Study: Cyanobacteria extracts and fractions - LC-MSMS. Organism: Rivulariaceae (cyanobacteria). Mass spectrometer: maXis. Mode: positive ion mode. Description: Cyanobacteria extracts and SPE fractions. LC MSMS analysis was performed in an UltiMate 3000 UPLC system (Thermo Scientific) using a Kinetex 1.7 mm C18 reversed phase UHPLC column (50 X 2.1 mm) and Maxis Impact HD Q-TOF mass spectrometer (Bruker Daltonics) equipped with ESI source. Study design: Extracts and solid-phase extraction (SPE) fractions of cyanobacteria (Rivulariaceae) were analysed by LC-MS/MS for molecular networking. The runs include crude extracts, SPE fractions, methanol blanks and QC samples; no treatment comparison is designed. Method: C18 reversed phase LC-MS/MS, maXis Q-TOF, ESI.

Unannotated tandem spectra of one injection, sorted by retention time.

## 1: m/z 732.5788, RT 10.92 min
144.0754	2;
236.1332	8;
428.3272	3;
446.3384	2;
472.3633	3;
474.3799	3;
494.3493	3;
498.3735	3;
499.3807	3;
500.3897	3;
520.3587	3;
626.4821	6;
642.4726	4;
665.4401	4;
666.4548	2;
729.5412	4;
730.4860	3;
730.5642	93;
732.5794	100

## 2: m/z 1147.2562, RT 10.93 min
467.0953	25;
469.0955	7;
507.0930	13;
541.1177	100;
542.1198	49;
543.1165	31;
544.1173	11;
581.1112	32;
582.1130	18;
583.1077	12;
615.1364	30;
616.1390	19;
617.1379	14;
618.1342	8;
655.1307	10;
689.1595	8;
1077.2722	61;
1078.2729	76;
1079.2717	58;
1080.2698	40;
1081.2633	22;
1082.2662	9

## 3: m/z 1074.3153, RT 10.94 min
223.0454	12;
239.0785	6;
281.0376	11;
284.9961	12;
299.0497	31;
300.0495	7;
341.0079	9;
355.0608	100;
356.0621	32;
357.0595	19;
359.0196	30;
360.0198	9;
361.0171	6;
371.0925	44;
372.0937	15;
373.0869	10;
429.0822	34;
430.0826	13;
431.0801	9;
445.1143	16;
446.1147	7;
447.1101	6

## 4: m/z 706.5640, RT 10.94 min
162.0882	2;
236.1327	8;
237.1357	1;
300.0528	1;
356.0664	1;
371.0970	1;
428.3278	3;
446.3412	14;
447.3448	3;
468.3251	2;
472.3560	1;
474.3788	3;
478.3455	2;
479.3488	2;
495.2623	1;
496.3613	7;
497.3590	1;
498.3676	1;
629.5579	1;
663.4524	1;
704.5529	2;
706.5640	100

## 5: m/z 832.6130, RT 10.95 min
184.0518	38;
185.0557	4;
502.3568	2;
504.3645	2;
520.3610	2;
521.3591	1;
522.3729	1;
528.3660	1;
546.3812	1;
547.3770	1;
548.3947	2;
583.2560	1;
725.5156	2;
726.5188	11;
727.5231	6;
728.5181	1;
729.5153	1;
762.5718	1;
770.5196	1;
829.5872	2;
830.5898	5;
832.6136	100

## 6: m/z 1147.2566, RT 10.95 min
467.0970	27;
507.0882	10;
508.0942	10;
541.1190	100;
542.1204	58;
543.1160	37;
544.1182	11;
581.1108	42;
582.1115	22;
583.1119	11;
615.1420	39;
616.1379	21;
617.1381	17;
655.1306	12;
656.1411	8;
689.1592	7;
1077.2723	61;
1078.2731	68;
1079.2710	77;
1080.2683	44;
1081.2684	24;
1082.2688	10

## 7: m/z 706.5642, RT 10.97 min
144.0778	2;
162.0877	1;
236.1322	8;
428.3318	3;
429.3368	1;
446.3450	16;
447.3489	4;
448.3488	2;
468.3283	1;
474.3740	3;
478.3528	2;
495.2609	1;
496.3604	6;
497.3596	2;
551.3168	1;
600.4700	1;
607.3931	1;
629.5517	1;
635.4444	1;
703.5248	1;
704.5310	1;
706.5634	100

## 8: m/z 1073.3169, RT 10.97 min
223.0453	10;
225.0259	8;
281.0373	10;
284.9975	13;
297.0718	7;
299.0496	25;
300.0516	7;
341.0104	9;
355.0611	100;
356.0614	30;
357.0591	20;
359.0200	31;
360.0193	12;
371.0929	46;
372.0942	19;
373.0860	13;
429.0828	37;
430.0835	14;
431.0820	8;
445.1139	18;
446.1171	11;
503.1024	7

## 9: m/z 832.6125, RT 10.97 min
144.0793	2;
184.0521	44;
185.0551	3;
355.0583	1;
423.2849	1;
520.3599	1;
522.3724	2;
546.3663	1;
548.3813	1;
725.5162	3;
726.5173	19;
727.5278	9;
728.5378	3;
769.5030	1;
770.5104	2;
771.5153	1;
829.5901	2;
830.5836	4;
832.6138	100

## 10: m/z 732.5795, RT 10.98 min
144.0804	2;
236.1343	3;
446.3476	4;
447.3509	3;
469.3307	2;
472.3621	2;
474.3749	5;
494.3454	3;
496.3553	2;
500.3873	4;
522.3744	3;
625.4751	4;
626.4868	8;
627.4921	4;
641.4765	2;
642.4800	8;
665.4367	6;
666.4539	2;
729.4919	2;
729.5518	6;
730.5664	74;
732.5800	100

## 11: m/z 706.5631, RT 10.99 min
100.0823	1;
162.0894	1;
236.1320	5;
237.1306	1;
428.3317	4;
446.3417	12;
447.3446	3;
470.3460	1;
472.3624	2;
474.3776	3;
475.3989	1;
478.3514	3;
495.2657	1;
496.3627	8;
497.3616	3;
551.3289	2;
629.5561	1;
635.4648	1;
663.4531	2;
665.4288	1;
704.5488	2;
706.5638	100

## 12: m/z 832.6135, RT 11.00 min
184.0517	40;
185.0528	3;
236.1328	1;
401.2976	1;
502.3507	1;
520.3550	3;
522.3768	1;
548.3885	2;
549.4011	1;
583.2604	1;
725.5109	6;
726.5167	13;
727.5259	10;
728.5258	2;
830.5919	4;
832.6151	100

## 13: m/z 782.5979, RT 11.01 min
184.0522	8;
236.1314	3;
480.3672	2;
496.3576	3;
500.3928	3;
501.3794	2;
504.3649	2;
514.3683	2;
515.3738	2;
522.3760	3;
523.3802	2;
675.4927	4;
676.5031	11;
677.5076	4;
692.5037	2;
715.4988	3;
762.6149	2;
778.6209	4;
779.5278	2;
779.6261	17;
780.6304	10;
782.5967	100

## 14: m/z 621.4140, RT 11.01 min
115.0562	4;
287.1808	3;
287.9290	2;
289.9245	2;
290.9095	1;
331.9449	4;
351.2913	1;
379.1809	16;
380.1871	3;
393.9647	4;
413.9730	3;
415.9666	3;
455.9803	4;
457.9777	2;
475.9925	2;
477.9837	9;
540.0052	22;
541.0018	3;
558.0175	4;
619.3989	1;
619.4366	2;
621.4128	100

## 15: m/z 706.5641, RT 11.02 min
144.0757	2;
236.1321	9;
428.3289	4;
429.3376	1;
446.3428	15;
447.3482	6;
450.3110	1;
468.3313	1;
472.3619	2;
474.3748	4;
475.3759	1;
478.3490	3;
495.2579	1;
496.3618	6;
497.3647	3;
551.3309	1;
552.3296	1;
629.5623	2;
630.5638	1;
635.4634	1;
704.5490	1;
706.5642	100

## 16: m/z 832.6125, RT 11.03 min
184.0511	27;
185.0523	2;
355.0619	1;
505.3636	1;
520.3578	1;
521.3665	1;
522.3738	2;
546.3823	1;
548.3969	1;
549.3964	1;
553.2405	1;
563.4620	1;
583.2464	1;
725.5209	2;
726.5197	8;
727.5234	7;
728.5264	1;
729.5294	1;
770.5101	1;
829.5771	1;
830.5904	3;
832.6137	100

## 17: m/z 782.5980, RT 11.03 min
144.0770	2;
164.8974	2;
184.0506	5;
236.1341	4;
496.3649	3;
497.3628	2;
498.3753	4;
500.3888	3;
501.3992	2;
514.3738	2;
515.3719	2;
520.3637	2;
522.3771	5;
676.5069	5;
677.5125	3;
715.5024	3;
762.6279	3;
778.6181	3;
779.6251	19;
780.5651	3;
780.6246	5;
782.5952	100

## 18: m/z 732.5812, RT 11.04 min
144.0760	3;
236.1331	7;
237.1340	2;
446.3401	3;
447.3431	2;
470.3478	2;
472.3604	4;
474.3733	8;
475.3824	1;
496.3583	2;
498.3784	3;
499.3832	2;
500.3875	4;
501.3979	1;
626.4865	5;
641.4769	2;
642.4823	3;
665.4417	3;
729.5502	4;
730.4791	2;
730.5654	69;
732.5814	100

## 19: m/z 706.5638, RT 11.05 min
144.0768	2;
236.1329	9;
237.1356	1;
428.3298	4;
429.3352	1;
446.3424	17;
447.3455	5;
448.3497	1;
450.3129	1;
456.3633	1;
468.3242	2;
470.3405	1;
472.3563	1;
474.3749	4;
475.3798	1;
478.3503	4;
479.3597	1;
496.3619	8;
497.3616	3;
629.5645	1;
704.5483	2;
706.5635	100

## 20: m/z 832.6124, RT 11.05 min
91.0211	1;
184.0518	23;
185.0551	2;
236.1342	2;
355.0573	1;
502.3477	1;
520.3643	2;
522.3735	2;
523.3806	1;
530.3850	1;
546.3734	1;
548.3859	2;
552.2275	1;
553.2354	1;
725.5195	3;
726.5149	9;
727.5217	5;
728.5243	2;
770.5049	1;
829.5774	1;
830.5845	4;
832.6136	100

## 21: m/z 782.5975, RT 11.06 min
144.0772	1;
184.0522	4;
236.1326	3;
496.3590	2;
498.3752	2;
500.3901	3;
501.3976	3;
514.3703	3;
515.3810	3;
520.3642	2;
522.3779	5;
675.5030	1;
676.5034	4;
677.4977	1;
715.5026	1;
762.6294	3;
763.6334	2;
778.6220	7;
779.5634	2;
779.6255	25;
780.6259	10;
782.5966	100

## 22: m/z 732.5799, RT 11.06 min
236.1309	5;
237.1355	2;
429.3374	2;
446.3462	3;
447.3461	2;
456.3670	2;
470.3406	1;
472.3625	3;
474.3746	4;
494.3431	3;
496.3586	2;
498.3754	3;
500.3908	2;
520.3571	1;
626.4827	4;
641.4719	2;
642.4799	3;
665.4427	2;
729.5548	3;
729.6245	1;
730.5648	62;
732.5786	100

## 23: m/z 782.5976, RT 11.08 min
144.0766	1;
184.0534	5;
236.1333	3;
496.3625	3;
498.3751	2;
500.3900	3;
501.3924	3;
514.3715	2;
515.3738	2;
520.3607	2;
522.3742	3;
523.3789	1;
675.4933	1;
676.5063	5;
677.5067	2;
715.5049	2;
762.6298	3;
763.6232	1;
778.6190	7;
779.6257	23;
780.6270	8;
782.5970	100

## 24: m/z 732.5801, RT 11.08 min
144.0746	3;
236.1332	5;
446.3445	4;
454.3510	2;
470.3421	3;
472.3549	3;
473.3608	2;
474.3769	5;
475.3753	2;
494.3395	3;
496.3674	2;
498.3731	3;
499.3801	2;
500.3895	4;
501.3895	2;
520.3583	2;
522.3763	2;
626.4829	4;
642.4788	5;
665.4587	2;
730.5632	59;
732.5792	100

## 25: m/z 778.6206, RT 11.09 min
184.0519	5;
236.1324	10;
299.0522	4;
355.0577	7;
482.3815	4;
496.3592	6;
498.3743	4;
500.3896	16;
501.3985	5;
514.3693	16;
515.3741	5;
522.3752	7;
593.4548	6;
675.4964	18;
676.4984	11;
677.4984	3;
762.6342	6;
763.6261	3;
775.5920	10;
776.5162	4;
776.6041	8;
778.6208	100

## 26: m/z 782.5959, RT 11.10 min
144.0788	1;
184.0499	3;
236.1329	6;
496.3635	4;
497.3663	2;
498.3719	1;
500.3912	3;
501.3922	4;
502.4031	1;
504.3604	1;
514.3708	4;
515.3751	2;
520.3572	2;
522.3749	4;
676.5030	4;
715.5014	3;
762.6315	2;
763.6459	2;
778.6223	8;
779.6266	25;
780.6321	10;
782.5967	100

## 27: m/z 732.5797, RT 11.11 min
144.0742	2;
236.1342	5;
428.3326	2;
446.3414	5;
470.3386	2;
472.3599	2;
474.3790	5;
494.3472	1;
496.3607	2;
498.3752	3;
499.3768	1;
500.3847	2;
522.3789	1;
626.4870	4;
641.4814	1;
642.4795	4;
643.4807	1;
665.4442	3;
666.4390	2;
729.5538	3;
730.5631	49;
732.5790	100

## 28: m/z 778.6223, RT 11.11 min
184.0507	9;
236.1325	8;
299.0494	3;
355.0571	8;
356.0630	4;
496.3610	8;
498.3705	3;
500.3917	18;
501.3931	4;
514.3721	14;
515.3725	4;
593.4554	4;
675.4996	17;
676.5004	12;
677.5000	4;
715.5147	4;
762.6274	5;
763.6328	3;
775.5910	10;
776.5169	4;
776.6060	5;
778.6226	100

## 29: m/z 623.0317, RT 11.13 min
287.9337	4;
289.9283	6;
290.9152	5;
291.9280	5;
331.9440	10;
351.9524	9;
353.9471	5;
379.1832	6;
393.9630	21;
413.9715	14;
415.9673	10;
455.9821	16;
457.9769	5;
475.9902	21;
477.9868	32;
540.0040	83;
541.0067	8;
558.0159	25;
621.4133	31;
623.0319	100

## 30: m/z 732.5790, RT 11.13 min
144.0776	2;
236.1337	3;
428.3328	1;
446.3419	4;
470.3416	3;
472.3576	4;
474.3731	3;
475.3825	2;
496.3590	2;
498.3737	3;
499.3726	1;
500.3863	2;
522.3760	2;
523.3791	2;
626.4869	4;
627.4844	2;
642.4827	3;
643.4808	1;
665.4559	2;
729.5530	3;
730.5652	57;
732.5786	100

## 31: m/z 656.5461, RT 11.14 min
144.0793	2;
162.0875	2;
236.1334	21;
237.0617	2;
237.1387	2;
384.3354	1;
428.3295	16;
429.3365	3;
446.3427	60;
447.3430	18;
653.4348	2;
654.5361	7;
656.5477	100

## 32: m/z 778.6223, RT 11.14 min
146.9571	5;
184.0519	7;
236.1308	9;
355.0613	6;
356.0558	4;
482.3838	3;
496.3574	5;
500.3913	14;
501.3953	7;
514.3721	13;
515.3755	8;
522.3809	4;
593.4633	7;
675.4949	23;
676.4976	12;
677.5143	3;
715.5023	5;
762.6277	4;
775.5930	9;
776.5239	4;
776.6020	6;
778.6220	100

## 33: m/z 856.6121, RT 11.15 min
146.9555	6;
184.0506	9;
353.2598	2;
528.3677	2;
546.3660	3;
591.4916	3;
669.4847	4;
670.4940	9;
671.4877	3;
751.5303	35;
752.5344	20;
753.5369	7;
754.5640	2;
767.5184	3;
794.4839	10;
795.5138	5;
817.5323	2;
853.4969	3;
853.5599	10;
854.5827	5;
854.6576	3;
856.6142	100

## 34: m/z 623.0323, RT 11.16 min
115.0565	6;
274.9143	5;
329.9488	4;
331.9421	10;
351.9547	10;
354.9326	4;
373.9628	6;
379.1813	19;
391.9656	5;
393.9612	16;
413.9696	16;
415.9677	14;
455.9822	21;
475.9915	22;
477.9859	31;
540.0038	94;
541.0101	12;
558.0147	35;
559.0179	5;
620.4265	5;
621.4135	61;
623.0317	100

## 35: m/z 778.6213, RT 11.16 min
146.9548	5;
184.0526	7;
236.1335	6;
299.0493	5;
355.0628	10;
356.0600	4;
357.0558	4;
359.0203	4;
496.3616	7;
500.3911	11;
501.3921	8;
514.3721	13;
522.3744	6;
593.4508	8;
675.4940	26;
676.4999	12;
715.5022	8;
717.4561	4;
762.6366	6;
775.5933	10;
776.6144	6;
778.6215	100

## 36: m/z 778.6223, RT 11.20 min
144.0758	9;
146.9566	14;
184.0540	15;
236.1335	8;
355.0597	14;
356.0619	8;
371.0929	7;
496.3615	11;
498.3725	10;
500.3947	18;
514.3711	17;
515.3689	11;
522.3753	10;
593.4530	15;
675.4985	65;
676.5045	31;
715.5039	12;
717.4469	14;
775.5878	15;
776.5291	15;
776.6036	18;
778.6229	100

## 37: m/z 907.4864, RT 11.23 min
583.2487	11;
837.4882	3;
838.4855	3;
839.4970	100;
840.5022	56;
841.5040	21;
842.5032	4;
907.4822	6

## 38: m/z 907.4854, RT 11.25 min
583.2512	7;
837.4825	6;
838.4725	3;
839.4973	100;
840.4994	47;
841.5042	15;
842.5016	4;
907.4877	4

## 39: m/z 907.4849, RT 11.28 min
583.2484	7;
625.2637	2;
837.4781	4;
838.4800	3;
839.4968	100;
840.5013	32;
841.5007	14;
842.5055	9;
907.4932	5

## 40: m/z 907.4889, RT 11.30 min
583.2594	3;
584.2534	3;
837.4869	4;
838.4855	3;
839.4977	100;
840.5016	48;
841.5029	18;
842.5060	6;
907.4817	4

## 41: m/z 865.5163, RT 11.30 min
184.0497	3;
353.2671	2;
583.2489	8;
584.2552	4;
591.4979	17;
592.4907	9;
609.2606	4;
611.2590	3;
619.4637	3;
625.4748	3;
713.5345	3;
731.5009	5;
800.5988	3;
811.5085	3;
812.5068	2;
817.5140	8;
818.5224	7;
819.5150	2;
863.3099	2;
863.4922	8;
863.6441	2;
865.5135	100

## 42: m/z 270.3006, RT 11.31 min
97.0701	5;
186.1988	31;
226.2364	33;
270.3004	100

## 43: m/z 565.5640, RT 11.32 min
281.2813	20;
282.2661	100;
283.2692	17;
299.2935	26;
300.2990	7;
309.3152	16;
310.2986	82;
311.3032	19;
327.3272	21;
328.3279	6;
547.5540	2;
548.5609	3;
565.5660	6

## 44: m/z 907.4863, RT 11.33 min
583.2535	5;
837.4861	7;
838.4819	3;
839.4962	100;
840.5003	54;
841.5016	22;
842.5025	5;
907.4852	3

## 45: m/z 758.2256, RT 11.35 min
149.0196	10;
167.0325	10;
184.0532	8;
221.0669	10;
225.0250	7;
239.0784	17;
281.0375	16;
299.0501	42;
300.0495	8;
301.0483	7;
341.0076	6;
355.0604	11;
359.0190	20;
360.0195	8;
361.0176	6;
415.0305	16;
429.0823	10;
430.0869	6;
503.1057	7;
504.1038	5;
505.1035	6;
756.5837	100

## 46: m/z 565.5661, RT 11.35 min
158.9351	4;
281.2818	15;
282.2657	100;
283.2691	17;
284.2670	3;
299.2952	20;
300.2946	2;
309.3154	15;
310.2997	87;
311.3009	26;
312.3044	4;
327.3278	19;
328.3333	5;
562.3995	2;
563.3752	3;
565.5643	7

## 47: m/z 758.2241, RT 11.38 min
147.0404	8;
149.0197	17;
167.0321	12;
221.0656	9;
225.0250	13;
239.0774	23;
281.0381	23;
299.0492	62;
300.0497	18;
301.0456	8;
341.0096	10;
344.9684	8;
355.0598	22;
359.0196	31;
360.0205	13;
415.0309	26;
416.0316	9;
429.0842	19;
430.0811	11;
503.1037	11;
504.1055	8;
756.5788	100

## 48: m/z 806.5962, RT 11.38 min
79.0183	1;
167.0332	1;
184.0520	4;
377.3081	1;
502.3485	1;
504.3596	2;
520.3654	2;
521.3610	1;
522.3790	4;
523.3804	1;
542.0872	1;
620.4734	2;
701.5115	16;
702.5168	10;
703.5228	2;
717.5161	1;
718.5106	3;
745.5081	2;
747.5023	1;
803.5532	2;
804.5744	4;
806.5967	100

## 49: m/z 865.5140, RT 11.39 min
329.0172	3;
353.2560	4;
579.2843	2;
583.2464	9;
584.2535	3;
585.2691	2;
586.2443	2;
591.4963	22;
592.4979	8;
593.5020	3;
594.5145	2;
609.2712	5;
610.2848	3;
625.4769	3;
713.5370	2;
731.4986	2;
802.5522	2;
811.5182	2;
817.5248	7;
818.5222	3;
863.5026	7;
865.5134	100

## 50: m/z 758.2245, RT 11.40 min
147.0405	13;
149.0201	29;
167.0329	19;
221.0661	20;
225.0249	24;
239.0783	32;
281.0376	36;
299.0496	93;
300.0498	24;
301.0471	11;
341.0071	18;
355.0609	31;
356.0613	12;
359.0191	52;
360.0209	17;
415.0310	31;
416.0307	14;
429.0826	25;
430.0819	15;
503.1041	28;
504.1058	11;
756.5788	100

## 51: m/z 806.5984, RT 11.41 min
144.0773	1;
184.0523	3;
185.0515	2;
301.0490	1;
327.2157	1;
468.1078	2;
503.3728	1;
504.3656	1;
520.3578	1;
521.3724	2;
522.3765	3;
555.2128	1;
701.5103	15;
702.5179	9;
703.5192	5;
717.5143	3;
718.5089	2;
745.5040	2;
786.6309	1;
803.5258	1;
804.5720	6;
806.5964	100

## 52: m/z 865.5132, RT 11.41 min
299.0439	2;
353.2547	3;
355.0646	2;
579.2968	4;
583.2499	5;
584.2557	2;
591.4955	17;
592.5045	6;
593.5087	2;
609.2666	8;
610.2585	2;
625.4838	2;
728.5435	2;
731.5205	2;
732.4901	1;
737.5077	1;
817.5206	10;
818.5197	4;
819.5140	4;
862.6060	2;
863.4901	6;
865.5126	100

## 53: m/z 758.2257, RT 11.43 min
147.0403	11;
149.0204	24;
167.0320	22;
221.0664	21;
225.0254	23;
239.0787	41;
281.0381	35;
299.0497	100;
300.0505	24;
301.0475	14;
341.0088	18;
355.0603	36;
356.0604	15;
359.0186	46;
360.0219	14;
361.0181	13;
415.0313	26;
416.0298	12;
429.0820	23;
430.0847	11;
503.1048	19;
756.5807	99

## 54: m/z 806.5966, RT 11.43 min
144.0752	2;
146.9546	1;
184.0525	9;
401.3054	1;
496.3643	1;
502.3489	1;
504.3673	2;
520.3660	3;
522.3790	4;
523.3867	2;
620.4614	1;
701.5125	23;
702.5146	12;
703.5119	3;
717.5085	4;
718.5199	1;
745.5101	3;
786.6172	2;
803.5237	1;
804.5807	4;
804.6442	2;
806.5969	100

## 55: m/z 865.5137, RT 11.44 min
270.9704	3;
329.0191	2;
353.2578	4;
355.0587	2;
579.2861	4;
583.2485	13;
584.2386	2;
591.4941	18;
592.5062	8;
593.5031	4;
609.2698	7;
619.4743	2;
728.5430	2;
731.5041	3;
737.4924	3;
795.1740	2;
817.5186	9;
818.5145	4;
819.5247	2;
863.4935	7;
863.6245	2;
865.5132	100

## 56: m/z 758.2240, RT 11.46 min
147.0406	6;
149.0199	6;
167.0326	12;
184.0510	9;
225.0260	9;
239.0785	13;
281.0382	13;
282.0388	6;
299.0485	32;
300.0481	8;
301.0486	4;
341.0090	6;
355.0602	13;
356.0629	4;
359.0196	16;
360.0186	6;
415.0294	13;
416.0309	5;
429.0833	7;
503.1042	8;
505.1008	4;
756.5796	100

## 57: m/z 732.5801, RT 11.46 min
144.0768	1;
236.1325	5;
237.1374	2;
428.3324	2;
446.3402	5;
457.3549	1;
472.3580	3;
474.3751	5;
475.3778	2;
494.3476	3;
498.3753	3;
500.3871	3;
501.3951	1;
522.3801	1;
625.4843	1;
626.4813	5;
627.4918	2;
642.4728	2;
665.4581	1;
729.5503	2;
730.5638	21;
732.5788	100

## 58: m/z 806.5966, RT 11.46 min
121.0743	1;
146.9579	2;
184.0499	5;
200.1078	1;
502.3474	2;
504.3744	2;
520.3679	2;
522.3692	5;
523.3857	2;
555.2231	1;
598.5037	1;
620.4702	2;
637.4811	2;
701.5128	26;
702.5179	8;
703.5356	2;
717.5071	6;
718.5238	1;
745.5156	1;
803.5463	2;
804.5831	6;
806.5967	100

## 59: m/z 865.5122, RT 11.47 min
353.2577	4;
581.2742	2;
583.2540	11;
584.2458	1;
585.2867	2;
591.4910	16;
592.4957	8;
593.4945	4;
609.2631	4;
625.4765	4;
642.4718	1;
728.5423	3;
737.5289	2;
776.7404	1;
800.6098	2;
802.5329	2;
811.5212	2;
817.5040	4;
818.5248	4;
819.5258	2;
863.4940	6;
865.5129	100

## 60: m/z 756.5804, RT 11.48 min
149.0230	3;
184.0524	16;
225.0274	4;
239.0764	4;
281.0388	4;
299.0491	13;
300.0529	3;
355.0609	5;
359.0190	7;
415.0291	3;
446.3495	3;
621.4176	5;
651.4962	15;
652.4938	6;
667.4907	9;
668.5042	3;
688.4590	3;
695.5005	3;
753.6046	3;
754.5563	6;
754.6112	3;
756.5802	100
